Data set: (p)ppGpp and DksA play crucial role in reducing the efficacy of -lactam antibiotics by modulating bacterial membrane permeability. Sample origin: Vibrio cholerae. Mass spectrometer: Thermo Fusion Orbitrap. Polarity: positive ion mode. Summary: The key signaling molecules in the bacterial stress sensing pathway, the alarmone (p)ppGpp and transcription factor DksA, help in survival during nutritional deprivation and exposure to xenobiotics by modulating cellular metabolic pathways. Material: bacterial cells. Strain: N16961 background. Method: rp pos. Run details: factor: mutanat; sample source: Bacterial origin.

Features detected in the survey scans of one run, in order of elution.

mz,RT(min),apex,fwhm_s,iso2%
181.0020,5.12,4.1e3,12,-
302.1445,5.15,5.0e3,28,-
194.1468,5.15,3.6e3,19,-
315.1556,5.18,5.2e3,12,-
357.0669,5.18,4.8e3,11,-
252.1888,5.18,4.2e3,16,-
165.0910,5.24,2.0e4,21,-
128.1071,5.24,5.2e3,32,-
227.1642,5.24,5.1e3,67,-
213.2213,5.24,4.8e3,36,-
177.9924,5.24,4.3e3,41,-
176.9845,5.24,4.0e3,11,-
376.6160,5.27,2.8e4,5,-
752.2252,5.27,2.4e4,5,-
115.0385,5.27,5.3e3,16,-
205.1223,5.27,4.1e3,19,-
285.2789,5.27,4.0e3,12,-
100.0394,5.27,3.1e3,14,-
810.1330,5.30,9.6e3,18,-
129.0541,5.30,6.2e3,9,-
278.1833,5.30,4.2e3,18,-
169.0472,5.33,2.0e4,7,-
167.1067,5.33,1.4e4,34,-
339.2392,5.33,1.2e4,9,-
203.0162,5.33,8.7e3,163,-
118.0500,5.33,6.7e3,282,-
345.0429,5.33,6.3e3,20,-
110.1047,5.33,4.9e3,14,-
104.0707,5.33,4.6e3,12,-
175.0965,5.33,3.9e3,14,-
122.0893,5.33,3.9e3,14,-
93.0128,5.33,3.7e3,12,-
217.0319,5.33,3.2e3,25,-
153.0523,5.36,1.3e4,9,-
302.1720,5.36,6.1e3,94,-
284.9286,5.36,5.4e3,39,-
218.1832,5.36,5.0e3,19,-
158.0812,5.36,4.6e3,30,-
143.0816,5.36,4.4e3,11,-
227.9384,5.36,4.1e3,53,-
153.0071,5.36,3.9e3,11,-
141.0659,5.36,3.4e3,16,-
178.0355,5.36,3.1e3,12,-
313.1986,5.39,4.5e3,83,-
165.1638,5.39,3.9e3,20,-
281.0513,5.39,3.9e3,23,-
265.2163,5.39,3.8e3,18,-
223.1321,5.39,3.5e3,23,-
142.1672,5.39,2.9e3,16,-
181.0837,5.42,9.2e3,11,-
220.1778,5.42,5.6e3,14,-
173.0793,5.42,4.6e3,37,-
428.3817,5.42,4.0e3,18,-
118.0944,5.42,3.7e3,18,-
173.0288,5.45,6.5e3,165,-
253.2527,5.45,5.6e3,117,-
125.1326,5.45,4.7e3,16,-
617.1966,5.45,3.4e3,16,-
129.0659,5.45,3.4e3,16,-
198.9849,5.48,2.3e4,268,-
139.0753,5.48,1.8e4,9,-
432.0261,5.48,5.7e3,23,-
168.0080,5.48,5.2e3,82,-
340.0876,5.48,4.3e3,18,-
226.1590,5.48,4.1e3,7,-
148.9758,5.51,2.3e4,23,-
560.0695,5.51,1.8e4,7,-
231.1703,5.51,1.5e4,7,-
250.2013,5.51,4.7e3,36,-
364.6173,5.54,2.3e4,7,-
750.2090,5.54,1.0e4,11,-
256.1755,5.54,8.8e3,7,-
568.0520,5.54,7.5e3,11,-
158.1258,5.54,4.2e3,23,-
255.1956,5.54,4.2e3,23,-
391.1088,5.54,3.7e3,18,-
203.0592,5.56,4.6e3,12,-
341.2664,5.56,4.0e3,12,-
293.2881,5.56,3.8e3,20,-
253.2164,5.59,9.8e3,41,-
217.1071,5.59,7.7e3,60,-
129.0544,5.59,4.7e3,9,-
251.2007,5.59,4.5e3,78,-
285.2790,5.59,4.2e3,16,-
239.0890,5.59,3.8e3,25,-
167.1067,5.62,1.6e4,76,-
222.1489,5.62,5.6e3,12,-
187.0713,5.62,4.4e3,48,-
311.2558,5.62,4.3e3,21,-
168.9804,5.62,3.3e3,23,-
231.0434,5.65,3.0e4,9,-
253.0253,5.65,1.1e4,7,-
149.0809,5.65,6.4e3,32,-
207.2108,5.65,3.5e3,18,-
362.1923,5.68,2.5e4,7,-
196.0040,5.68,1.7e4,12,-
201.1485,5.68,9.1e3,372,-
173.0794,5.68,5.2e3,80,-
143.9969,5.68,5.1e3,43,-
243.1955,5.68,5.0e3,18,-
115.0383,5.68,4.8e3,27,-
215.2007,5.68,3.7e3,11,-
181.0287,5.71,1.7e4,213,-
171.0628,5.71,1.5e4,21,-
519.1390,5.71,1.3e4,312,-
136.0758,5.71,4.4e3,16,-
93.0128,5.71,4.2e3,23,-
792.0807,5.74,2.0e4,11,-
113.0598,5.74,1.8e4,386,-
256.0928,5.74,7.8e3,9,-
137.0296,5.74,5.8e3,119,-
193.1223,5.74,4.5e3,60,-
390.1114,5.74,4.2e3,44,-
203.1431,5.74,3.2e3,16,-
241.1799,5.77,6.0e3,115,-
237.1852,5.77,5.3e3,69,-
201.1122,5.77,5.1e3,53,-
125.1326,5.77,4.7e3,57,-
194.1468,5.77,3.9e3,12,-
271.2268,5.80,1.7e4,480,-
300.1918,5.80,8.4e3,7,-
281.2476,5.80,4.9e3,18,-
110.1047,5.80,4.9e3,32,-
234.9462,5.80,4.7e3,75,-
143.0816,5.80,4.7e3,32,-
191.1795,5.80,4.0e3,18,-
387.0963,5.80,3.8e3,23,-
153.0339,5.83,2.2e4,215,-
205.0859,5.83,1.5e4,277,-
129.0542,5.83,5.7e3,18,-
255.2683,5.83,4.8e3,73,-
95.0605,5.83,4.1e3,12,-
225.1482,5.83,3.4e3,9,-
556.3217,5.86,1.9e4,9,-
179.1431,5.86,7.6e3,459,-
115.0384,5.86,5.3e3,25,-
165.9255,5.86,4.3e3,20,-
216.1288,5.86,3.6e3,29,-
265.2163,5.86,3.2e3,7,-
343.7079,5.89,1.3e4,7,-
181.0859,5.89,5.2e3,20,-
105.0398,5.89,4.9e3,57,-
203.1278,5.89,4.7e3,50,-
428.3818,5.89,4.2e3,23,-
176.9845,5.89,3.6e3,16,-
270.2147,5.89,3.1e3,14,-
144.1101,5.89,3.0e3,18,-
130.1591,5.92,1.2e4,18,-
131.0704,5.92,5.0e3,110,-
244.8861,5.92,3.1e3,18,-
199.1329,5.95,6.3e3,154,-
449.1218,5.95,5.4e3,46,-
161.0961,5.95,5.1e3,87,-
594.1579,5.95,4.3e3,21,-
193.0287,5.95,4.2e3,21,-
207.1591,5.95,4.1e3,12,-
164.1363,5.95,3.4e3,23,-
203.1642,5.98,5.9e3,172,-
383.1677,5.98,4.4e3,23,-
251.2369,5.98,4.3e3,14,-
431.0858,5.98,4.0e3,18,-
81.0171,5.98,3.6e3,14,-
238.0826,5.98,3.2e3,28,-
269.2115,6.01,1.4e4,457,-
469.0990,6.01,6.7e3,59,-
129.0545,6.01,6.4e3,14,-
152.9693,6.01,5.3e3,62,-
239.0890,6.01,4.6e3,53,-
321.3194,6.01,4.0e3,14,-
165.0910,6.04,1.9e4,57,-
171.1015,6.04,7.7e3,18,-
261.1445,6.07,2.5e4,9,-
316.2232,6.07,1.4e4,5,-
421.3222,6.07,7.2e3,332,-
212.0530,6.07,4.4e3,28,-
217.1588,6.07,4.0e3,14,-
179.1047,6.07,3.4e3,27,-
300.2020,6.10,2.7e4,9,-
138.0550,6.10,1.5e4,30,-
241.2046,6.10,7.6e3,21,-
159.9692,6.10,5.0e3,25,-
189.1638,6.10,4.1e3,64,-
95.0605,6.10,3.9e3,14,-
163.0753,6.10,3.8e3,41,-
310.3106,6.10,3.3e3,7,-
129.0659,6.10,3.3e3,25,-
165.1387,6.13,5.6e3,41,-
88.0839,6.13,2.9e3,11,-
279.2724,6.16,4.3e3,19,-
311.2558,6.16,4.2e3,30,-
165.1274,6.16,3.5e3,9,-
112.0758,6.19,5.1e3,106,-
393.2978,6.19,4.3e3,7,-
376.2597,6.19,4.1e3,27,-
299.1984,6.22,4.3e3,18,-
118.0945,6.22,4.0e3,32,-
131.9615,6.22,3.7e3,19,-
125.0710,6.22,3.3e3,25,-
215.2006,6.22,2.9e3,18,-
195.1227,6.25,5.6e3,44,-
277.9220,6.25,3.8e3,23,-
85.0285,6.25,3.8e3,19,-
141.0659,6.25,3.7e3,66,-
186.1570,6.25,3.4e3,27,-
373.0378,6.28,1.6e4,9,-
368.0825,6.28,8.9e3,7,-
215.0890,6.28,8.8e3,11,-
220.1778,6.28,5.2e3,51,-
236.2090,6.28,4.2e3,21,-
225.1474,6.28,4.0e3,28,-
93.0128,6.28,3.4e3,21,-
148.9758,6.31,2.1e4,16,-
216.1288,6.31,4.3e3,41,-
278.1833,6.31,2.9e3,21,-
305.2687,6.34,9.6e3,266,-
446.5521,6.34,6.5e3,11,-
229.1799,6.34,5.9e3,199,-
357.0671,6.34,4.9e3,18,-
196.0029,6.34,4.4e3,16,-
239.0762,6.34,4.0e3,28,-
139.1393,6.34,4.0e3,7,-
223.0944,6.34,3.8e3,60,-
617.1963,6.34,3.1e3,12,-
173.1173,6.37,8.9e3,291,-
117.1023,6.37,5.6e3,142,-
104.0707,6.37,4.6e3,55,-
209.1149,6.37,4.5e3,43,-
137.0587,6.37,4.5e3,32,-
178.9638,6.37,4.4e3,43,-
136.0757,6.37,4.4e3,20,-
341.2664,6.37,4.2e3,21,-
144.9809,6.37,3.4e3,12,-
239.2370,6.37,2.9e3,14,-
217.1799,6.39,2.4e4,464,-
161.0961,6.39,5.5e3,73,-
128.1152,6.39,4.9e3,69,-
95.0605,6.39,4.9e3,37,-
428.5405,6.42,1.2e4,11,-
834.0914,6.42,1.0e4,9,-
455.4072,6.42,9.1e3,149,-
169.0858,6.42,8.7e3,23,-
153.0070,6.42,5.2e3,51,-
431.0862,6.42,3.9e3,16,-
217.1071,6.45,8.2e3,25,-
149.9974,6.45,8.0e3,239,-
284.9286,6.45,4.6e3,58,-
158.0125,6.45,4.3e3,32,-
250.2013,6.45,4.1e3,30,-
142.9489,6.45,3.8e3,9,-
150.0155,6.45,3.4e3,25,-
138.9894,6.45,3.3e3,34,-
148.9758,6.48,2.4e4,16,-
195.0877,6.48,1.5e4,539,-
417.2341,6.48,7.0e3,16,-
195.1227,6.48,6.3e3,18,-
129.0536,6.48,5.8e3,18,-
218.1832,6.48,4.2e3,11,-
665.3178,6.51,1.8e4,11,-
165.0910,6.51,1.6e4,87,-
191.0679,6.51,5.3e3,25,-
520.1394,6.51,5.1e3,55,-
119.0704,6.51,4.9e3,48,-
177.9925,6.51,4.7e3,48,-
193.0288,6.51,4.1e3,21,-
267.2319,6.51,4.0e3,18,-
154.9558,6.51,3.7e3,14,-
176.9845,6.51,3.6e3,18,-
185.0057,6.51,3.2e3,12,-
356.0695,6.54,5.7e3,43,-
187.0713,6.54,4.4e3,11,-
139.1393,6.54,3.2e3,18,-
110.0602,6.54,3.2e3,18,-
83.0217,6.54,3.2e3,14,-
208.1777,6.57,7.7e3,271,-
151.0752,6.57,6.9e3,11,-
252.1887,6.57,4.6e3,67,-
250.1034,6.57,4.1e3,19,-
122.0894,6.57,3.9e3,14,-
165.9255,6.57,3.0e3,11,-
377.1420,6.60,1.2e4,7,-
203.0591,6.60,5.4e3,73,-
170.0213,6.60,5.1e3,7,-
203.1067,6.60,4.7e3,53,-
227.2370,6.60,3.7e3,27,-
617.1956,6.60,3.3e3,21,-
129.0544,6.63,5.0e3,20,-
145.0860,6.63,3.8e3,21,-
159.9692,6.63,3.5e3,21,-
345.1949,6.63,3.3e3,32,-
135.0233,6.66,9.0e3,124,-
209.1900,6.66,8.6e3,69,-
110.1046,6.66,7.5e3,25,-
165.0523,6.66,5.9e3,20,-
387.0963,6.66,4.9e3,23,-
225.1478,6.66,4.8e3,21,-
393.2977,6.66,3.6e3,20,-
167.0228,6.66,3.1e3,11,-
255.1721,6.69,1.0e4,181,-
175.1107,6.69,4.3e3,30,-
242.2196,6.69,3.3e3,44,-
183.0628,6.72,6.3e3,12,-
151.0750,6.72,5.1e3,23,-
153.0063,6.72,4.7e3,23,-
594.1583,6.72,4.6e3,46,-
194.1468,6.72,3.7e3,25,-
621.8421,6.75,2.2e4,9,-
158.0812,6.75,4.0e3,18,-
100.0839,6.75,3.5e3,16,-
348.2134,6.78,1.7e4,9,-
143.0703,6.78,1.4e4,43,-
225.1824,6.78,1.2e4,208,-
377.2242,6.78,1.1e4,7,-
521.8166,6.78,6.3e3,11,-
227.1643,6.78,5.8e3,43,-
181.0837,6.78,5.3e3,39,-
313.2140,6.81,6.4e3,165,-
256.0793,6.81,5.0e3,19,-
143.0816,6.81,4.6e3,14,-
125.1326,6.81,4.6e3,16,-
235.1904,6.81,4.0e3,16,-
270.2509,6.81,3.9e3,18,-
243.1956,6.81,3.7e3,11,-
171.0993,6.84,1.7e4,11,-
181.0407,6.84,6.9e3,11,-
213.1485,6.84,5.8e3,122,-
299.1983,6.84,4.5e3,35,-
222.1125,6.84,4.1e3,27,-
148.9758,6.87,2.1e4,27,-
167.1067,6.87,1.7e4,19,-
341.2657,6.87,6.0e3,23,-
215.0663,6.87,5.6e3,35,-
150.0059,6.87,5.2e3,34,-
281.2476,6.87,4.7e3,16,-
177.9925,6.87,4.6e3,12,-
119.0704,6.87,4.4e3,16,-
150.0155,6.87,4.3e3,14,-
365.1055,6.87,4.1e3,14,-
238.0826,6.87,3.9e3,25,-
110.0602,6.87,3.6e3,18,-
136.1202,6.87,3.3e3,14,-
203.1431,6.87,3.2e3,27,-
191.1794,6.90,3.5e3,12,-
657.3932,6.93,1.5e4,5,-
241.2048,6.93,7.5e3,55,-
346.1975,6.93,6.8e3,12,-
167.0679,6.96,7.9e3,92,-
328.2232,6.96,7.9e3,14,-
157.0261,6.96,6.3e3,11,-
122.0894,6.96,4.4e3,43,-
225.1469,6.96,3.8e3,14,-
227.8959,6.96,3.4e3,16,-
135.0441,6.99,1.3e4,14,-
593.1579,6.99,1.1e4,181,-
195.0628,6.99,1.0e4,14,-
173.0809,6.99,7.3e3,92,-
520.1393,6.99,5.1e3,21,-
134.0380,6.99,5.0e3,55,-
195.1225,6.99,4.8e3,27,-
249.1850,6.99,3.8e3,14,-
292.2200,6.99,3.8e3,30,-
213.2214,6.99,3.7e3,18,-
172.9781,6.99,3.4e3,27,-
120.9809,7.01,1.5e4,314,-
332.2796,7.01,6.1e3,87,-
134.9588,7.01,3.4e3,35,-
91.0391,7.04,9.8e3,223,-
109.0761,7.04,8.6e3,248,-
259.2269,7.04,7.1e3,197,-
160.0969,7.04,5.0e3,48,-
153.0531,7.04,4.8e3,46,-
159.1380,7.04,4.8e3,27,-
76.0395,7.04,4.6e3,55,-
115.0382,7.04,4.5e3,58,-
478.1462,7.07,1.1e4,202,-
169.0857,7.07,6.6e3,11,-
128.1071,7.07,6.2e3,151,-
253.2161,7.07,6.1e3,11,-
203.1278,7.07,5.2e3,27,-
207.2107,7.07,5.1e3,11,-
313.1987,7.07,4.5e3,64,-
242.2196,7.07,4.2e3,35,-
187.0714,7.07,4.1e3,21,-
430.0885,7.07,3.3e3,12,-
172.1414,7.10,5.0e3,174,-
168.0080,7.10,4.5e3,60,-
194.1468,7.10,4.3e3,12,-
239.0762,7.10,4.2e3,48,-
223.1304,7.10,4.1e3,14,-
159.9823,7.10,4.1e3,58,-
136.0757,7.10,3.8e3,28,-
399.1275,7.13,2.9e4,5,-
209.1148,7.13,2.0e4,11,-
169.1223,7.13,1.6e4,229,-
225.1851,7.13,6.9e3,360,-
241.2046,7.13,6.8e3,16,-
151.0752,7.13,6.0e3,12,-
225.1111,7.13,5.0e3,28,-
277.0960,7.13,4.1e3,11,-
193.1223,7.13,3.8e3,76,-
179.1066,7.13,3.7e3,11,-
